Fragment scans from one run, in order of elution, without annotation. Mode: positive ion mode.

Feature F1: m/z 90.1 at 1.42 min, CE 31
strong (>30%): 61.9 72.1
medium (5-30%): 61.0 73.1

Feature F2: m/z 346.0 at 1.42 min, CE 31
strong (>30%): 152.1

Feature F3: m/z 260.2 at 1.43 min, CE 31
strong (>30%): 129.1 241.1 243.2
medium (5-30%): 84.1 130.1 147.2 213.1 242.2
weak (<5%): 145.2 148.2 197.2 199.1 223.1 244.2

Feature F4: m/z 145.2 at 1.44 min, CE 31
strong (>30%): 85.1 127.1
medium (5-30%): 86.1
weak (<5%): 99.1 103.2

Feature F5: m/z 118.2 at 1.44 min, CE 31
strong (>30%): 72.1

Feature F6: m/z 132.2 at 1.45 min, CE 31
strong (>30%): 86.2

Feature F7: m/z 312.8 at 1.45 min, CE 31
strong (>30%): 127.1 145.1 173.1 287.7 293.6 294.9 300.8
medium (5-30%): 128.2 132.2 174.1 220.2 249.0 279.3 285.6 291.3 296.6 297.3 306.5

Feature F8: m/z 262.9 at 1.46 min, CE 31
strong (>30%): 132.2 230.9
medium (5-30%): 131.2 173.0 178.1 187.1 203.1 205.2 213.0 216.2 217.1 226.5 236.3 243.9 245.0 254.3
weak (<5%): 206.2 230.2

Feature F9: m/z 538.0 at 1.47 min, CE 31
strong (>30%): 245.0 406.9
medium (5-30%): 405.9 528.8
weak (<5%): 529.4

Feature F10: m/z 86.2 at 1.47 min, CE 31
strong (>30%): 69.2

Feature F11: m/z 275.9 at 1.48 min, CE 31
strong (>30%): 258.1
medium (5-30%): 145.1
weak (<5%): 188.1

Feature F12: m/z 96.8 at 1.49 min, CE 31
strong (>30%): 69.1 79.2
medium (5-30%): 55.3

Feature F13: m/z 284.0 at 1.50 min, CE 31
strong (>30%): 152.2

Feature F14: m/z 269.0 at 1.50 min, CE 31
strong (>30%): 137.2

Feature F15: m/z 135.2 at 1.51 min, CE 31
strong (>30%): 89.1

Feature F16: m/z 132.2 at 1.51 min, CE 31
strong (>30%): 86.1

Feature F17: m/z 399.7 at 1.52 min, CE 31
strong (>30%): 267.0 267.9 270.1 340.0 354.2 368.0 381.2 382.2
medium (5-30%): 235.2 299.1 316.3 326.6 328.6 339.2 356.5 363.1 380.1 384.9

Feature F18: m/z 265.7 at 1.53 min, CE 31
strong (>30%): 191.1 219.0 247.2 248.2 250.9
medium (5-30%): 122.2 131.1 150.2 175.3 176.2 180.2 189.9 192.1 207.3 220.2 234.0 249.2 256.4

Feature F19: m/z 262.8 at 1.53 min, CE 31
strong (>30%): 172.8 187.1 204.1 216.0 230.9 244.0 245.1
medium (5-30%): 131.1 132.1 148.1 178.2 186.5 205.2 205.9 217.0 218.0 219.1 235.3

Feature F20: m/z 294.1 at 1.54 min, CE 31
strong (>30%): 276.2

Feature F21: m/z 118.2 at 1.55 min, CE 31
strong (>30%): 72.1

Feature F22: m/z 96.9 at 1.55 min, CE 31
strong (>30%): 69.1 79.0
medium (5-30%): 55.3 68.0 80.4 97.1

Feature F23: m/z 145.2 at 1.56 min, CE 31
strong (>30%): 85.1 127.0
medium (5-30%): 86.1
weak (<5%): 99.1 103.2

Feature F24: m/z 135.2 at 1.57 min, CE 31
strong (>30%): 89.2

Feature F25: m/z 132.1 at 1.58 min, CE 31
strong (>30%): 86.1

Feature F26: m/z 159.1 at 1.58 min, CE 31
strong (>30%): 99.1 100.1
medium (5-30%): 117.1 141.0

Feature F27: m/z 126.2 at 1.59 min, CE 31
strong (>30%): 109.2

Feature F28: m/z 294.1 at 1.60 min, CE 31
strong (>30%): 276.1

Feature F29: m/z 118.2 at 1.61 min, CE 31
strong (>30%): 72.1

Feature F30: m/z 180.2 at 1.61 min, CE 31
strong (>30%): 110.1 134.2 137.2 162.1 163.1 180.1
medium (5-30%): 132.1 133.1 135.2 138.2 152.1 164.4 165.1
weak (<5%): 111.2 145.1 151.1 166.1

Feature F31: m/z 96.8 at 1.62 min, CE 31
strong (>30%): 69.2 79.1
medium (5-30%): 55.1 67.2 68.5 97.0

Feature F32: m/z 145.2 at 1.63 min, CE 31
strong (>30%): 85.1 127.1
medium (5-30%): 86.1 103.2
weak (<5%): 99.2

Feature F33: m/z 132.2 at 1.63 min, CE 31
strong (>30%): 86.3

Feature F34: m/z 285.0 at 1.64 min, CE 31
strong (>30%): 153.1

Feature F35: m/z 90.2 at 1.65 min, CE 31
strong (>30%): 62.0 72.0
medium (5-30%): 60.9 73.2
weak (<5%): 58.3

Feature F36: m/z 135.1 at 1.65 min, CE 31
strong (>30%): 89.1

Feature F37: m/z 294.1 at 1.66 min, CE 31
strong (>30%): 276.1
weak (<5%): 210.3

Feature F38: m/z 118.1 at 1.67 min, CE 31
strong (>30%): 72.1

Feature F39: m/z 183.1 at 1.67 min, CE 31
strong (>30%): 155.1
medium (5-30%): 126.1 135.2 136.1 156.2 164.1 165.1
weak (<5%): 134.2 152.0 183.2

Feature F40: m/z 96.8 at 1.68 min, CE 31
strong (>30%): 55.1 69.1 79.1
medium (5-30%): 68.1 80.2 88.1
weak (<5%): 56.2

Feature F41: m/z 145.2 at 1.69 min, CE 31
strong (>30%): 85.2 127.1
weak (<5%): 86.2 99.1 103.1

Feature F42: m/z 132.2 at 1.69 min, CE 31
strong (>30%): 86.3

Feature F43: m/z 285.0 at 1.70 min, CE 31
strong (>30%): 153.1

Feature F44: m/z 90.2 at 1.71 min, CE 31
strong (>30%): 62.0 72.2
medium (5-30%): 60.7 73.1
weak (<5%): 57.2

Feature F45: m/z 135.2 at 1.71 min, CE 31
strong (>30%): 89.2

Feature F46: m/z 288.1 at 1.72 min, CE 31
strong (>30%): 270.1

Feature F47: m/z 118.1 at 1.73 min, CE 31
strong (>30%): 72.1

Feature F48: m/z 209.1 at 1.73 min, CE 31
strong (>30%): 192.1
weak (<5%): 163.1

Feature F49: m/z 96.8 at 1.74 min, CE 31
strong (>30%): 68.2 69.1 79.0

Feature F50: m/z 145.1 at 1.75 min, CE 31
strong (>30%): 85.1 127.2
medium (5-30%): 86.2 103.2 126.6
weak (<5%): 99.2

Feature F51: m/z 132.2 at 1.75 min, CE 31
strong (>30%): 86.2

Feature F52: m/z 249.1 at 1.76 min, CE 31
strong (>30%): 231.0
medium (5-30%): 120.1 144.0 161.0 203.1 207.1
weak (<5%): 189.0

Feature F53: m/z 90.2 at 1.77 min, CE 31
strong (>30%): 62.1 72.1
medium (5-30%): 61.3 73.1
weak (<5%): 59.8

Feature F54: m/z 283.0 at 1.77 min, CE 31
strong (>30%): 137.1

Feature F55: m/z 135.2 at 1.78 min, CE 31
strong (>30%): 89.1
weak (<5%): 107.1

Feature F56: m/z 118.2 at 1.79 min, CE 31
strong (>30%): 72.1

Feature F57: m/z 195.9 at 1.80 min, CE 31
strong (>30%): 163.9 178.1
medium (5-30%): 89.1 133.1 137.1 138.2 149.1 154.2 177.1 179.1
weak (<5%): 70.1 107.1 150.1 151.1 168.2 181.6

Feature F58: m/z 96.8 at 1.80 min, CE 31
strong (>30%): 55.1 69.1 79.2
medium (5-30%): 68.1
weak (<5%): 67.2 70.4

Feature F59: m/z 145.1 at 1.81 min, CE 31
strong (>30%): 85.1 127.1
medium (5-30%): 86.2
weak (<5%): 99.1 103.1

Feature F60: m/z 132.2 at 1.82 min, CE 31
strong (>30%): 86.2

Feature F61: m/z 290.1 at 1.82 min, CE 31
strong (>30%): 272.1
weak (<5%): 145.1 171.1 271.1

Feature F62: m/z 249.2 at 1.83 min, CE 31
strong (>30%): 137.1 178.2
medium (5-30%): 72.1 81.2 85.1 95.2 109.2 113.1 121.1 122.2 138.1 176.2 179.2 221.2 249.2
weak (<5%): 153.2 193.1 230.2

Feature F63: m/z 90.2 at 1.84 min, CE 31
strong (>30%): 61.5 62.1 72.0
medium (5-30%): 73.2
weak (<5%): 60.6 90.3

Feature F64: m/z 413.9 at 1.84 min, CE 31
strong (>30%): 260.0 278.0
medium (5-30%): 137.1 200.1 224.2 242.1 277.4
weak (<5%): 130.1 218.2

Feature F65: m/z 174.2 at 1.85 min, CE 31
strong (>30%): 128.2
medium (5-30%): 127.2
weak (<5%): 126.3 129.2 156.1 157.1

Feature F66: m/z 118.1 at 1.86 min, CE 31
strong (>30%): 72.1

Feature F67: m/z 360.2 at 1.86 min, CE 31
strong (>30%): 198.1
weak (<5%): 124.1 180.2

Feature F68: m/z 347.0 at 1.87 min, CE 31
strong (>30%): 174.1
weak (<5%): 128.2

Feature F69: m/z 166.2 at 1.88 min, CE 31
strong (>30%): 120.1
weak (<5%): 121.1 149.1

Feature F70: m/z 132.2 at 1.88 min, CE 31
strong (>30%): 86.1
weak (<5%): 103.0 104.1

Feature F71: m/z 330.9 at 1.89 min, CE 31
strong (>30%): 166.1
medium (5-30%): 120.1

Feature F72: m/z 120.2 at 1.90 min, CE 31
strong (>30%): 93.1 120.2
medium (5-30%): 71.9 73.2 74.2 94.2 102.2 103.1
weak (<5%): 101.5

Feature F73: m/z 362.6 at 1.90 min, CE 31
strong (>30%): 344.1
medium (5-30%): 166.2 277.5 316.2 345.2
weak (<5%): 197.1 198.3 200.1 233.1 275.1 286.2 287.2 301.5 317.3 318.5 335.4 346.3 352.3

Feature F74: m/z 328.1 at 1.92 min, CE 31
strong (>30%): 310.3

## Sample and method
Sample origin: Rattus norvegicus
Acquired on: Thermo Q Exactive Orbitrap
Material: brain tissue
Method: positive mode, reversed phase C18-PFP
Run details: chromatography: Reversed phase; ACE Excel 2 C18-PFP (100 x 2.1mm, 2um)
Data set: Cocaine administration and withdrawal
